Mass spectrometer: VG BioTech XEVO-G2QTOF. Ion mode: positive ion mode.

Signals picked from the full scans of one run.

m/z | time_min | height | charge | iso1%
186.952 | 2.65 | 3.6e2 | - | -
111.022 | 2.65 | 2.2e2 | - | -
113.963 | 2.65 | 1.9e2 | - | -
394.588 | 2.65 | 1.4e2 | - | -
531.121 | 2.65 | 1.2e2 | - | -
801.130 | 2.65 | 1.1e2 | - | -
142.086 | 2.65 | 1.1e2 | - | -
736.164 | 2.66 | 2.4e2 | 1 | 38
277.105 | 2.66 | 1.5e2 | - | -
166.083 | 2.66 | 1.0e2 | - | -
516.119 | 2.67 | 4.0e2 | - | -
499.120 | 2.67 | 3.2e2 | - | -
735.652 | 2.67 | 2.8e2 | - | -
154.990 | 2.67 | 2.7e2 | - | -
725.206 | 2.67 | 2.3e2 | - | -
723.182 | 2.67 | 2.0e2 | - | -
763.114 | 2.67 | 1.7e2 | - | -
804.115 | 2.67 | 1.6e2 | - | -
724.194 | 2.67 | 1.6e2 | - | -
249.131 | 2.67 | 1.3e2 | - | -
735.146 | 2.67 | 1.3e2 | - | -
248.129 | 2.68 | 2.9e2 | - | -
341.064 | 2.68 | 2.8e2 | - | -
242.134 | 2.68 | 1.6e2 | - | -
199.990 | 2.68 | 1.6e2 | - | -
619.259 | 2.68 | 1.2e2 | - | -
181.051 | 2.69 | 1.2e2 | - | -
164.041 | 2.70 | 1.5e2 | - | -
762.115 | 2.70 | 1.1e2 | - | -
367.274 | 2.71 | 2.6e2 | - | -
169.087 | 2.71 | 1.8e2 | - | -
98.983 | 2.71 | 1.1e2 | - | -
724.179 | 2.71 | 1.1e2 | - | -
202.951 | 2.72 | 2.0e2 | - | -
147.043 | 2.72 | 1.8e2 | - | -
171.995 | 2.72 | 1.7e2 | - | -
251.133 | 2.73 | 2.8e2 | - | -
365.252 | 2.73 | 2.5e2 | - | -
299.203 | 2.73 | 2.3e2 | - | -
169.052 | 2.73 | 1.9e2 | - | -
159.962 | 2.73 | 1.2e2 | - | -
801.117 | 2.73 | 1.1e2 | - | -
611.164 | 2.73 | 2.2e2 | - | -
809.115 | 2.74 | 2.8e2 | - | -
691.206 | 2.74 | 2.1e2 | - | -
762.106 | 2.74 | 2.0e2 | - | -
449.182 | 2.74 | 1.3e2 | - | -
130.048 | 2.74 | 1.3e2 | - | -
273.059 | 2.74 | 1.3e2 | - | -
307.167 | 2.75 | 3.7e2 | - | -
402.572 | 2.75 | 2.6e2 | 1 | 40
128.948 | 2.75 | 2.3e2 | - | -
804.154 | 2.75 | 1.6e2 | - | -
711.184 | 2.75 | 1.1e2 | - | -
747.148 | 2.76 | 2.6e2 | - | -
186.147 | 2.76 | 2.5e2 | - | -
600.071 | 2.76 | 1.5e2 | - | -
156.966 | 2.76 | 1.4e2 | - | -
808.117 | 2.79 | 3.2e2 | - | -
128.951 | 2.79 | 2.8e2 | - | -
660.163 | 2.79 | 2.3e2 | 1 | 63
660.178 | 2.79 | 3.0e2 | - | -
381.558 | 2.79 | 1.4e2 | 2 | 56
171.991 | 2.80 | 2.8e2 | - | -
199.987 | 2.80 | 2.0e2 | - | -
727.216 | 2.80 | 1.6e2 | - | -
181.052 | 2.80 | 1.3e2 | - | -
565.244 | 2.81 | 4.0e2 | 1 | 33
367.275 | 2.81 | 1.1e2 | - | -
159.094 | 2.82 | 1.8e2 | - | -
308.087 | 2.82 | 1.6e2 | - | -
113.962 | 2.82 | 1.4e2 | - | -
127.074 | 2.82 | 1.2e2 | - | -
111.020 | 2.82 | 3.8e2 | - | -
413.134 | 2.82 | 3.2e2 | - | -
209.089 | 2.82 | 2.0e2 | - | -
517.156 | 2.82 | 2.0e2 | - | -
273.055 | 2.82 | 1.3e2 | - | -
112.017 | 2.83 | 1.7e2 | - | -
113.966 | 2.83 | 1.5e2 | - | -
190.086 | 2.84 | 2.6e2 | - | -
174.091 | 2.84 | 1.5e2 | - | -
184.986 | 2.84 | 1.3e2 | - | -
726.228 | 2.85 | 3.3e2 | - | -
723.181 | 2.85 | 2.2e2 | - | -
341.080 | 2.85 | 1.6e2 | - | -
499.128 | 2.85 | 1.6e2 | - | -
181.080 | 2.85 | 1.4e2 | - | -
202.958 | 2.85 | 1.3e2 | - | -
130.070 | 2.85 | 1.2e2 | - | -
535.143 | 2.85 | 1.1e2 | - | -
692.202 | 2.86 | 3.0e2 | - | -
1417.389 | 2.86 | 2.6e2 | - | -
344.117 | 2.86 | 2.2e2 | - | -
735.147 | 2.86 | 1.7e2 | - | -
803.149 | 2.86 | 1.6e2 | - | -
736.649 | 2.86 | 1.2e2 | - | -
747.162 | 2.86 | 3.5e2 | 1 | 42
142.085 | 2.86 | 2.8e2 | - | -
726.207 | 2.86 | 1.8e2 | - | -
250.143 | 2.86 | 1.4e2 | - | -
721.178 | 2.86 | 1.3e2 | - | -
659.161 | 2.86 | 1.1e2 | - | -
447.114 | 2.87 | 2.1e2 | - | -
737.165 | 2.87 | 1.8e2 | - | -
402.572 | 2.88 | 3.2e2 | - | -
736.145 | 2.88 | 2.3e2 | - | -
447.105 | 2.88 | 2.0e2 | - | -
283.171 | 2.88 | 1.8e2 | - | -
341.060 | 2.88 | 1.6e2 | - | -
724.203 | 2.88 | 1.6e2 | - | -
1089.767 | 2.88 | 1.2e2 | - | -
177.053 | 2.89 | 3.3e2 | - | -
487.124 | 2.89 | 3.2e2 | - | -
321.131 | 2.89 | 1.2e2 | - | -
296.066 | 2.89 | 1.1e2 | - | -
727.234 | 2.89 | 1.1e2 | - | -
531.115 | 2.92 | 2.0e2 | - | -
708.196 | 2.94 | 2.8e2 | - | -
349.126 | 2.94 | 1.2e2 | - | -
605.237 | 2.94 | 1.1e2 | - | -
141.956 | 2.95 | 2.0e2 | - | -
295.056 | 2.95 | 1.8e2 | - | -
202.948 | 2.95 | 1.2e2 | - | -
387.096 | 2.95 | 1.4e2 | - | -
251.136 | 2.96 | 2.0e2 | - | -
327.114 | 2.96 | 1.8e2 | - | -
305.072 | 2.96 | 1.7e2 | - | -
413.172 | 2.96 | 1.6e2 | - | -
159.965 | 2.96 | 1.2e2 | - | -
337.088 | 2.97 | 3.4e2 | - | -
154.990 | 2.97 | 2.7e2 | - | -
354.097 | 2.97 | 2.5e2 | - | -
467.113 | 2.97 | 2.1e2 | - | -
291.084 | 2.97 | 1.2e2 | - | -
111.044 | 2.97 | 1.0e2 | - | -
393.059 | 2.97 | 2.5e2 | - | -
209.045 | 2.97 | 2.4e2 | - | -
128.947 | 2.97 | 2.2e2 | - | -
388.160 | 2.97 | 1.7e2 | - | -
402.576 | 2.97 | 1.7e2 | - | -
309.098 | 2.97 | 1.4e2 | - | -
337.093 | 2.98 | 3.9e2 | - | -
135.044 | 2.98 | 1.8e2 | - | -
139.038 | 2.98 | 1.6e2 | - | -
151.038 | 2.98 | 1.5e2 | - | -
180.104 | 2.98 | 1.5e2 | - | -
184.983 | 2.98 | 1.2e2 | - | -
613.159 | 2.98 | 1.2e2 | - | -
467.129 | 2.98 | 1.2e2 | - | -
153.090 | 2.98 | 1.2e2 | - | -
465.111 | 2.99 | 3.4e2 | - | -
171.991 | 2.99 | 3.1e2 | - | -
707.169 | 2.99 | 2.9e2 | 1 | 61
515.107 | 2.99 | 1.5e2 | - | -
113.966 | 2.99 | 1.4e2 | - | -
613.184 | 2.99 | 2.5e2 | - | -
112.015 | 2.99 | 1.6e2 | - | -
354.089 | 3.00 | 2.7e2 | - | -
147.040 | 3.00 | 1.7e2 | - | -
180.100 | 3.00 | 1.4e2 | - | -
130.049 | 3.00 | 1.2e2 | - | -
147.045 | 3.00 | 1.6e2 | - | -
370.113 | 3.00 | 1.5e2 | - | -
449.029 | 3.00 | 1.4e2 | - | -
159.963 | 3.00 | 1.2e2 | - | -
154.988 | 3.00 | 2.7e2 | - | -
169.978 | 3.00 | 2.3e2 | - | -
710.178 | 3.00 | 1.4e2 | - | -
341.138 | 3.00 | 1.2e2 | - | -
449.042 | 3.01 | 2.1e2 | - | -
138.053 | 3.01 | 1.4e2 | - | -
387.206 | 3.01 | 1.1e2 | - | -
711.211 | 3.01 | 1.0e2 | - | -
111.020 | 3.01 | 2.7e2 | - | -
347.133 | 3.01 | 2.5e2 | - | -
595.249 | 3.01 | 2.0e2 | - | -
89.508 | 3.01 | 1.4e2 | - | -
199.986 | 3.02 | 2.2e2 | - | -
184.986 | 3.02 | 1.5e2 | - | -
190.956 | 3.02 | 1.1e2 | - | -
112.018 | 3.02 | 1.8e2 | - | -
202.955 | 3.02 | 1.2e2 | - | -
710.200 | 3.03 | 2.8e2 | - | -
365.133 | 3.03 | 2.5e2 | - | -
169.085 | 3.03 | 1.3e2 | - | -
317.101 | 3.03 | 1.3e2 | - | -
692.189 | 3.03 | 1.1e2 | - | -
171.996 | 3.04 | 2.1e2 | - | -
691.206 | 3.04 | 1.3e2 | - | -
295.060 | 3.04 | 1.2e2 | - | -
228.160 | 3.04 | 2.6e2 | - | -
145.062 | 3.04 | 2.1e2 | - | -
308.091 | 3.04 | 1.3e2 | - | -
449.038 | 3.05 | 1.8e2 | - | -
148.061 | 3.05 | 1.4e2 | - | -
381.554 | 3.05 | 1.3e2 | - | -
377.081 | 3.08 | 2.7e2 | - | -
544.130 | 3.08 | 1.5e2 | - | -
377.074 | 3.10 | 3.6e2 | - | -
